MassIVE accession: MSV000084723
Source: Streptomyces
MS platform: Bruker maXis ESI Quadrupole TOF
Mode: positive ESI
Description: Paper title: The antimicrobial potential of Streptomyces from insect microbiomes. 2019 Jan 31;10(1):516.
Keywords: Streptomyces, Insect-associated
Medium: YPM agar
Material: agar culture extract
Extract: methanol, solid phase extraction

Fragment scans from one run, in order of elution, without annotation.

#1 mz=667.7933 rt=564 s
203.1395:174 300.1924:271 504.2758:160 530.2567:331 586.7495:153 611.2594:175 645.8005:192 658.7905:162 659.2908:251 667.7991:999

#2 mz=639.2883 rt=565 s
187.1091:78 203.1396:349 268.1636:68 300.1921:668 301.1956:98 504.2784:84 582.7493:345 583.2488:155 583.7509:88 639.2914:999

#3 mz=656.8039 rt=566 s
203.1396:719 300.1916:999 530.2575:612 575.7587:444 604.7637:519 632.3017:899 632.8031:593 652.2982:666 653.3065:884 653.8065:597

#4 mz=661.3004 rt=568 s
203.1397:159 300.1907:344 504.2774:110 530.2563:161 604.7602:158 605.2642:99 640.3030:75 652.2974:184 652.7991:128 661.3036:999

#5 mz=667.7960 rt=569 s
203.1402:117 300.1913:254 504.2768:109 530.2563:239 610.7621:266 611.2637:189 643.2955:78 645.8007:111 646.2997:120 667.8027:999

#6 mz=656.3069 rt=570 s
203.1402:531 300.1912:999 530.2561:570 596.7638:376 642.3132:354 642.8165:299 653.3054:699 653.8051:689 654.3052:351 656.3113:371

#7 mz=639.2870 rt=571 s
203.1401:175 282.1799:87 300.1908:550 301.1939:123 504.2769:188 530.2573:143 531.2613:79 582.7493:227 583.2507:157 639.2908:999

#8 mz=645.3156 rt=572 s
169.0991:116 203.1401:391 282.1812:166 300.1913:999 301.1946:179 493.1335:123 504.2797:110 530.2562:151 531.2604:105 595.7881:117

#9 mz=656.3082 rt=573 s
203.1390:753 300.1920:999 530.2557:293 640.7913:266 642.3145:384 642.8168:393 652.3001:242 653.3040:528 653.8066:722 656.3106:518

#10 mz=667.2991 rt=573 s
300.1920:141 504.2772:77 530.2563:154 531.2609:76 608.2542:58 610.7621:211 611.2631:229 611.7639:62 662.8092:55 667.3035:999

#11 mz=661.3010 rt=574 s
203.1396:189 300.1910:368 504.2790:98 530.2566:168 604.7618:133 652.2953:212 652.7971:206 656.8105:112 659.3035:105 661.3034:999

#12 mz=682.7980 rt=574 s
504.2782:473 530.2565:319 626.2604:255 653.3146:186 660.3120:194 664.2983:230 666.7879:287 667.2949:238 667.7914:178 682.8012:999

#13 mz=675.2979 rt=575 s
300.1905:247 504.2762:215 530.2563:999 531.2597:306 596.7621:279 645.7992:219 653.3054:943 653.8066:642 654.3078:285 675.3016:544

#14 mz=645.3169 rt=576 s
169.0981:101 197.1285:116 203.1396:462 300.1911:999 301.1948:193 399.2594:123 493.1333:125 530.2540:99 592.2032:114 595.7869:116

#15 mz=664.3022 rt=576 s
203.1396:177 300.1906:318 530.2571:345 604.7628:172 610.7620:328 611.2634:174 652.2975:212 661.3041:959 661.8048:999 662.3052:300

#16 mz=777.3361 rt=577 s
593.2189:146 632.2313:310 633.2343:110 659.2413:92 661.2484:71 664.2569:741 665.2583:247 745.3150:405 746.3204:115 777.3406:999

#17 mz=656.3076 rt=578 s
203.1398:586 300.1911:999 301.1949:206 530.2565:292 607.7846:214 642.3156:373 642.8168:309 653.3073:350 653.8020:364 656.3114:436

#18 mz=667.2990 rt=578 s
203.1389:102 300.1912:115 504.2778:90 530.2567:151 610.7614:334 611.2628:130 611.7640:83 655.3034:56 655.8093:63 667.3027:999

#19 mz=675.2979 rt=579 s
530.2567:904 531.2582:372 532.2715:219 596.7640:254 653.3057:999 653.8070:769 654.3098:272 666.2958:294 666.7960:182 675.3030:538

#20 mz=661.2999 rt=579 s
203.1397:170 300.1910:363 530.2573:209 604.7613:187 642.8159:112 652.2964:182 652.7971:167 656.8124:111 659.3068:185 661.3038:999

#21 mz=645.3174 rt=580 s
203.1399:465 268.1644:111 282.1814:118 300.1912:999 301.1945:182 399.2587:109 493.1325:124 530.2570:109 595.7869:83 596.7917:73

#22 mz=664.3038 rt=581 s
203.1401:267 300.1910:532 530.2561:338 604.7618:259 610.7614:276 655.3027:258 655.8060:201 661.3026:999 661.8046:975 662.3057:329

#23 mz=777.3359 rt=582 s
561.1940:152 632.2325:582 633.2321:144 659.2469:106 664.2573:703 665.2598:254 745.3164:431 746.3156:153 772.3325:87 777.3413:999

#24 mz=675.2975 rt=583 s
530.2574:907 531.2615:292 532.2715:283 596.7628:291 653.3058:999 653.8076:782 654.3102:295 666.2956:365 666.7960:231 675.3029:556

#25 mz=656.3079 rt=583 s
203.1396:559 300.1910:999 530.2571:408 641.2948:217 642.3132:342 642.8159:292 653.3062:255 653.8015:368 654.3019:232 656.3127:316

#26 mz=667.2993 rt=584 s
203.1393:157 300.1913:276 530.2572:249 610.7608:250 611.2645:242 641.3076:124 641.8093:103 655.3081:124 655.8059:136 667.3035:999

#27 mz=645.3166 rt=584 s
169.0987:113 203.1392:436 282.1817:179 300.1915:999 301.1938:156 399.2578:129 440.1826:81 530.2574:121 625.3112:90 634.3115:99

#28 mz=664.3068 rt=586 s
203.1398:357 300.1917:507 530.2576:432 604.7622:201 652.7987:209 655.3060:246 659.8069:352 661.3042:999 661.8048:868 662.3052:354

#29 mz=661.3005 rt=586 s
203.1392:236 300.1911:569 530.2576:509 593.7575:354 594.2599:190 604.7614:328 650.3010:194 652.2986:250 659.3063:719 661.3040:999

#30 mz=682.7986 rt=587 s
504.2783:497 505.2817:152 530.2567:711 531.2586:295 626.2589:201 660.3136:149 666.7890:473 667.2910:271 667.7919:178 682.8017:999

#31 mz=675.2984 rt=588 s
530.2573:999 531.2598:231 532.2708:194 596.7641:207 653.3067:799 653.8075:638 654.3081:285 666.2961:300 666.7974:203 675.3038:447

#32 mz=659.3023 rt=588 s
300.1910:210 530.2571:268 593.7585:389 594.2606:199 602.7644:218 603.2646:160 650.3003:269 650.8024:248 652.2981:151 659.3057:999

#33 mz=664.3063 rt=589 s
300.1908:489 530.2565:499 594.2606:257 650.8014:252 659.3036:326 659.8079:999 660.3096:399 661.3030:743 661.8045:776 662.3057:293

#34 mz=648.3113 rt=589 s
203.1396:551 300.1913:999 301.1942:213 440.1829:225 590.7830:225 625.3124:271 625.8124:217 634.8181:256 639.3100:270 639.8097:245

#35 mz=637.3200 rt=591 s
187.1089:84 197.1302:81 203.1391:438 268.1640:104 282.1802:106 300.1914:999 301.1941:153 399.2595:137 459.1284:98 558.1960:130

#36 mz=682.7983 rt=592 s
504.2774:380 505.2813:161 530.2573:394 626.2596:143 644.7926:113 666.2963:396 666.7909:578 667.2908:440 667.7908:118 682.8015:999

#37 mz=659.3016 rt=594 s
300.1913:81 530.2568:123 537.2170:79 593.7596:217 594.2601:123 602.7634:163 603.2652:95 650.3001:139 650.8015:117 659.3057:999

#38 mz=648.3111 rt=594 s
203.1394:584 300.1914:999 440.1832:268 582.7677:288 625.3123:401 625.8145:325 634.3159:299 634.8189:252 639.3095:491 639.8111:295

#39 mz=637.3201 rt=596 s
169.0984:91 187.1082:79 203.1398:429 282.1818:98 300.1913:999 301.1954:193 399.2585:119 459.1284:139 477.1387:78 558.1967:102

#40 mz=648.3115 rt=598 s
203.1397:627 300.1915:999 440.1838:332 593.7593:311 625.3123:352 630.7943:457 634.3177:371 639.3099:463 639.8115:388 648.3148:325

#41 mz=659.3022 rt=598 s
530.2576:124 537.2171:83 593.7586:183 594.2604:152 602.7645:240 603.2656:137 604.7516:65 650.3007:149 650.8027:90 659.3066:999

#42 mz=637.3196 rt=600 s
169.0993:97 187.1087:71 203.1397:438 282.1808:96 300.1912:999 301.1946:150 399.2597:112 459.1277:132 558.1966:135 587.7877:70

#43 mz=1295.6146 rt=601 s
226.9495:30 300.1928:37 530.2569:94 560.2632:42 1164.5358:32 1182.5408:31 1277.6172:76 1278.6221:85 1291.6443:32 1295.6250:999

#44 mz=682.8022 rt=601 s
504.2784:360 530.2563:494 531.2596:143 603.7701:193 660.3131:430 660.8142:337 666.2957:977 666.7958:817 667.2958:377 682.8069:999

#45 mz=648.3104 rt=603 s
203.1399:568 300.1909:999 537.2161:264 582.7689:381 593.7591:703 594.2596:389 625.3119:419 639.3096:355 639.8101:292 648.3140:250

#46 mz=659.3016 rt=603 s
203.1398:199 300.1909:291 530.2579:274 537.2163:120 593.7582:283 594.2604:163 602.7640:386 603.2645:229 650.3030:139 659.3056:999

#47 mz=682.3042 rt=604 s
504.2781:296 530.2568:696 531.2572:230 653.8060:147 660.3108:241 660.8170:161 666.2944:795 666.7954:688 667.2959:383 682.3071:999

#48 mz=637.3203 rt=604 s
169.0974:161 203.1395:468 282.1815:126 300.1906:999 301.1926:151 459.1241:93 558.1977:96 561.2560:128 617.2952:82 631.8010:93

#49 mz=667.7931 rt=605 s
300.1912:165 504.2785:130 530.2565:999 531.2600:322 589.2579:203 636.7943:148 645.7999:410 646.3013:430 646.8050:154 667.8019:317

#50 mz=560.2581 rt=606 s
560.2612:999

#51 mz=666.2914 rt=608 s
300.1917:140 331.1871:130 530.2564:554 531.2596:162 609.7523:135 610.2546:86 645.2929:88 645.7996:149 646.3029:106 666.2953:999

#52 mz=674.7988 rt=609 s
300.1897:72 347.1822:262 348.1850:73 530.2571:999 531.2594:308 532.2651:48 552.2397:53 644.7955:60 645.2964:63 674.8027:331

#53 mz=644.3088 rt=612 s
169.0982:296 203.1394:507 300.1904:999 301.1931:331 586.7502:198 589.2563:230 589.7586:215 631.8013:282 632.3027:307 632.8047:245

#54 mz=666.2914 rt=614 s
300.1913:143 331.1849:122 504.2780:103 530.2574:554 531.2591:192 589.2541:114 611.2596:122 645.8005:335 646.2999:242 666.2963:999

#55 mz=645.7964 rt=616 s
203.1395:86 300.1913:109 586.7508:43 589.2596:244 589.7601:153 590.2641:76 593.7568:74 643.2934:49 644.0089:41 645.8004:999

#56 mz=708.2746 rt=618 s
504.2727:11 530.2567:12 534.1630:11 592.1960:32 650.2383:34 651.2408:17 661.2841:14 680.2873:19 690.2646:15 708.2794:999

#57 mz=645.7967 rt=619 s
203.1405:140 300.1903:201 586.7513:119 589.2592:299 589.7628:126 593.7596:412 594.2621:156 643.2933:97 644.0080:85 645.8004:999

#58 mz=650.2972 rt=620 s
203.1387:178 300.1913:405 537.2180:206 593.7590:999 594.2592:805 594.7607:231 645.8005:283 646.3005:168 646.8018:198 650.2997:776

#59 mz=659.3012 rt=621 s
203.1402:126 300.1921:233 530.2564:202 546.7239:137 548.2078:159 602.7643:999 603.2662:653 603.7663:251 604.7496:295 659.3057:772

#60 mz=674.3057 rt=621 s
504.2791:165 530.2578:427 531.2579:121 613.7568:121 614.2562:114 617.7688:424 618.2701:260 670.2985:126 670.8003:114 674.3110:999

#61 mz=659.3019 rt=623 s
300.1923:155 546.2227:269 546.7233:145 548.2078:102 602.7648:999 603.2656:726 603.7672:277 604.7519:233 605.2524:232 659.3060:922

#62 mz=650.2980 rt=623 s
203.1397:191 300.1926:321 537.2179:210 590.7565:99 593.7594:999 594.2610:580 594.7621:221 595.7566:134 646.8056:103 650.3015:817

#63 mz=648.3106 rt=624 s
203.1392:212 300.1922:230 504.2762:135 537.2174:192 537.7183:111 591.2501:85 593.7599:999 594.2596:628 594.7598:189 645.7985:206

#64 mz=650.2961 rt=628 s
203.1392:92 300.1913:173 440.1820:61 537.2164:175 537.7178:133 593.7587:754 594.2596:607 594.7623:171 595.7560:59 650.2997:999

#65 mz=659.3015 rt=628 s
530.2570:74 546.2227:191 546.7261:108 602.7649:999 603.2664:617 603.7673:219 604.2672:105 604.7509:128 605.2523:95 659.3059:843

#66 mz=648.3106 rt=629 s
187.1077:124 203.1400:156 300.1924:355 440.1873:94 537.2174:283 537.7197:138 593.7595:999 594.2610:731 594.7602:285 645.7986:104

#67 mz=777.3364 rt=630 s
308.1560:65 504.2786:74 593.2206:117 632.2308:241 633.2361:145 664.2577:607 665.2609:180 745.3163:364 746.3193:198 777.3412:999

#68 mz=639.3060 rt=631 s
203.1393:368 300.1914:999 301.1945:163 440.1837:280 586.7501:225 587.2515:206 625.3154:145 636.2838:146 636.7875:137 639.3118:159

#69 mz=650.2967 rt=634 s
203.1403:126 300.1912:240 537.2177:161 537.7185:128 538.2238:78 593.7587:730 594.2605:638 594.7606:196 595.2609:66 650.3005:999

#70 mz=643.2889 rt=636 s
203.1396:44 300.1913:66 504.2781:39 530.2089:115 530.7098:110 531.2131:49 586.7512:628 587.2518:342 587.7549:114 643.2927:999

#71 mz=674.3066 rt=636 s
530.2573:93 561.2273:97 614.2572:135 617.7691:415 618.2725:237 618.7708:130 643.2941:137 670.2966:111 670.7972:159 674.3116:999

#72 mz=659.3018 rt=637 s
546.2219:114 546.7227:95 593.7587:166 594.2622:107 602.7646:769 603.2651:527 603.7678:178 604.7509:118 650.3016:115 659.3069:999

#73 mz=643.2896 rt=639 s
300.1918:58 530.2094:135 530.7095:87 537.2180:63 586.7510:553 587.2527:400 587.7542:99 593.7603:89 594.2590:72 643.2936:999

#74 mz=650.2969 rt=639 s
300.1908:112 504.2793:76 537.2183:175 537.7184:97 593.7589:815 594.2598:511 594.7607:220 595.2579:92 595.7543:67 650.2999:999

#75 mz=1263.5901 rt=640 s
226.9532:28 300.1917:42 399.2600:23 782.3154:23 857.3737:25 858.3818:25 1150.5198:60 1151.5221:34 1152.5173:21 1263.6001:999

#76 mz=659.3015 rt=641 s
546.2221:146 593.7593:187 594.2598:106 602.7645:920 603.2659:497 603.7676:162 604.2665:100 604.7497:211 650.3035:120 659.3059:999

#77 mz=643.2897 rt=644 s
300.1909:49 335.1251:199 530.2095:244 530.7111:124 531.2116:70 586.7515:672 587.2529:402 587.7543:135 588.2577:54 643.2933:999

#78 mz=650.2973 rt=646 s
300.1918:48 335.1252:92 337.2339:99 537.2182:200 537.7186:110 593.7590:598 594.2598:422 594.7593:161 595.2592:50 650.3011:999

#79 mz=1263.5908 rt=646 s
226.9527:58 300.1909:46 399.2634:29 1150.5137:57 1152.5138:41 1257.6331:30 1258.6345:30 1263.5990:999

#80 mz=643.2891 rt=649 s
203.1406:47 300.1922:70 335.1237:35 530.2079:191 530.7116:106 586.7510:664 587.2526:440 587.7543:139 588.2544:59 643.2930:999

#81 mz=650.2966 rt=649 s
300.1931:36 337.2352:33 537.2166:174 537.7186:79 538.2211:54 593.7587:558 594.2589:415 594.7611:158 595.2646:66 650.3008:999

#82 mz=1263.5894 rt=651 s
158.9654:27 300.1925:57 399.2596:21 459.1277:40 650.3019:19 857.3882:26 858.3877:44 1150.5198:27 1151.5166:51 1263.5997:999

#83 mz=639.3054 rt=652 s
203.1392:122 300.1908:259 440.1844:196 530.2097:228 530.7090:161 586.7513:999 587.2518:484 587.7539:157 625.3118:185 639.3085:124

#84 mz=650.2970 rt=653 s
537.2167:165 537.7185:94 538.2195:32 590.7502:25 591.2525:21 593.7590:521 594.2598:341 594.7616:110 595.2625:29 650.3008:999

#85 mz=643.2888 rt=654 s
203.1398:338 300.1913:495 440.1841:433 440.6856:297 530.2100:337 586.7509:894 587.2526:555 625.8130:420 639.8105:288 643.2929:999

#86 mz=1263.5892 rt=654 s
282.1810:176 300.1913:482 301.1940:256 399.2590:190 459.1283:196 460.1316:227 858.3841:471 859.3863:385 1257.6382:176 1263.5986:999

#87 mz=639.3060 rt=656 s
203.1398:756 300.1917:999 421.2408:344 440.1838:902 440.6855:404 576.7863:439 582.7681:519 625.3127:859 625.8146:592 639.3099:683

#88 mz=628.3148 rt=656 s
169.0985:64 187.1084:69 203.1398:355 268.1655:79 282.1811:110 300.1916:999 301.1943:120 399.2593:152 459.1288:264 558.1968:160

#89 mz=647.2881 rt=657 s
534.2086:90 537.2172:340 537.7183:163 538.2197:59 590.7509:200 591.2517:157 593.7595:999 594.2607:511 594.7620:202 647.2932:121

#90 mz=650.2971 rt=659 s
537.2177:150 537.7191:75 590.7513:37 591.2525:36 593.7597:501 594.2612:312 594.7623:91 595.2640:25 647.7943:24 650.3021:999

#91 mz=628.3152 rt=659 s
169.0986:77 187.1087:81 203.1400:362 268.1656:76 282.1812:104 300.1918:999 301.1946:131 399.2591:141 459.1287:257 558.1970:147

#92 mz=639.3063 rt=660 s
203.1399:733 300.1915:999 440.1842:941 440.6861:500 576.7861:484 582.7684:504 583.2702:404 625.3126:983 625.8139:691 639.3109:675

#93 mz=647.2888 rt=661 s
537.2170:333 537.7182:171 538.2204:69 590.7513:128 591.2516:90 593.7593:999 594.2607:556 594.7619:244 644.7941:69 647.2923:61

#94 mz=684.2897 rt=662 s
548.2079:333 593.7593:251 604.7496:828 605.2518:544 605.7534:213 650.3006:999 650.8022:668 651.3038:226 661.2916:645 661.7934:489

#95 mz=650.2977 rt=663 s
537.2173:145 537.7184:77 538.2198:23 590.7504:20 593.7595:467 594.2609:267 594.7625:89 595.2625:25 650.3016:999

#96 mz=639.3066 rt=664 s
203.1395:688 300.1916:999 440.1835:730 440.6845:395 576.7857:384 582.7680:510 586.7506:517 625.3123:809 625.8145:620 639.3080:622

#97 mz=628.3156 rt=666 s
169.0979:133 203.1400:464 268.1656:144 282.1796:132 300.1914:999 301.1940:211 335.1270:158 399.2595:148 459.1283:279 558.1973:186

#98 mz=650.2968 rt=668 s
501.6988:21 504.2784:22 537.2164:190 537.7182:102 538.2214:22 593.7587:484 594.2606:381 594.7623:125 595.2623:28 650.3009:999

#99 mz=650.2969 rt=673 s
504.2772:32 537.2167:170 537.7186:101 538.2195:35 593.7588:519 594.2600:407 594.7619:120 595.2631:31 645.7946:35 650.3005:999

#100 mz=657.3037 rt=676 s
363.2132:119 537.2159:92 537.7173:72 593.7589:106 594.2596:92 600.7661:436 601.2667:355 601.7693:165 644.7909:111 657.3087:999

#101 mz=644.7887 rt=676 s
537.2159:135 586.7515:117 587.2518:60 587.7556:70 588.2512:304 588.7538:129 589.2520:107 593.7590:430 594.2601:81 644.7932:999

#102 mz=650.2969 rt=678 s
537.2169:182 537.7182:108 538.2206:46 593.7586:550 594.2604:356 594.7608:113 595.2614:56 645.2933:50 645.7962:58 650.3009:999

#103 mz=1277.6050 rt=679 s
226.9501:54 1164.5270:46 1165.5300:38 1166.5353:25 1277.6145:999

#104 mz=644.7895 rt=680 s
300.1902:46 537.2159:160 586.7510:94 587.7584:49 588.2513:299 588.7518:197 589.2560:76 590.7489:48 593.7581:296 644.7926:999

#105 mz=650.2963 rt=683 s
537.2160:204 537.7189:93 538.2214:37 593.7595:494 594.2608:345 594.7609:124 595.2600:37 645.2949:81 645.7965:89 650.3002:999

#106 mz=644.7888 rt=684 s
537.2162:88 552.7300:29 586.7497:43 587.2530:26 588.2515:264 588.7525:152 589.2530:61 589.7527:29 593.7593:157 644.7928:999

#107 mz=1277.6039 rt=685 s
226.9524:85 1164.5300:82 1165.5452:44 1277.6151:999

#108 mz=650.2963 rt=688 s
504.2780:36 537.2179:177 537.7192:71 538.2212:32 593.7595:558 594.2610:344 594.7639:160 645.2935:43 645.7971:57 650.3013:999

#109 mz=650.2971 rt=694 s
537.2169:206 537.7185:129 593.7590:625 594.2600:316 594.7631:135 595.2637:59 645.2950:39 645.7946:41 647.8055:38 650.3007:999

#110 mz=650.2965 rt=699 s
300.1904:55 504.2782:66 505.2856:48 537.2156:199 537.7181:113 538.2195:50 593.7573:637 594.2595:406 594.7593:91 650.3006:999

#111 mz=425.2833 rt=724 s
425.2857:999 425.3533:53

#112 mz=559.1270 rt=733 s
207.0327:56 223.0642:58 266.9988:65 267.9986:44 281.0508:59 282.0518:36 355.0689:42 356.0693:48 357.0668:63 559.1299:999

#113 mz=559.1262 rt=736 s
207.0339:60 223.0645:111 267.0001:85 267.9991:47 268.9974:57 281.0513:63 355.0697:59 356.0692:56 357.0664:79 559.1301:999

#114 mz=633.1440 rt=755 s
207.0332:61 223.0640:74 266.9995:99 267.9987:56 281.0511:95 341.0167:52 355.0696:124 356.0699:91 357.0670:80 633.1489:999

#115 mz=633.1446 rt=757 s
207.0330:40 223.0641:55 266.9993:81 267.9989:32 281.0509:64 341.0179:37 355.0687:120 356.0699:66 357.0666:76 633.1487:999

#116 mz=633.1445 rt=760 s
207.0327:71 223.0638:95 266.9993:90 267.9986:47 281.0514:95 341.0184:54 355.0691:144 356.0696:108 357.0669:79 633.1479:999

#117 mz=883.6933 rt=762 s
881.7047:176 883.7001:999

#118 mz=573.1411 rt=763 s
200.9521:73 207.0321:80 223.0650:74 237.0791:190 267.0003:92 268.9996:63 281.0491:245 283.0487:108 356.0699:88 573.1450:999
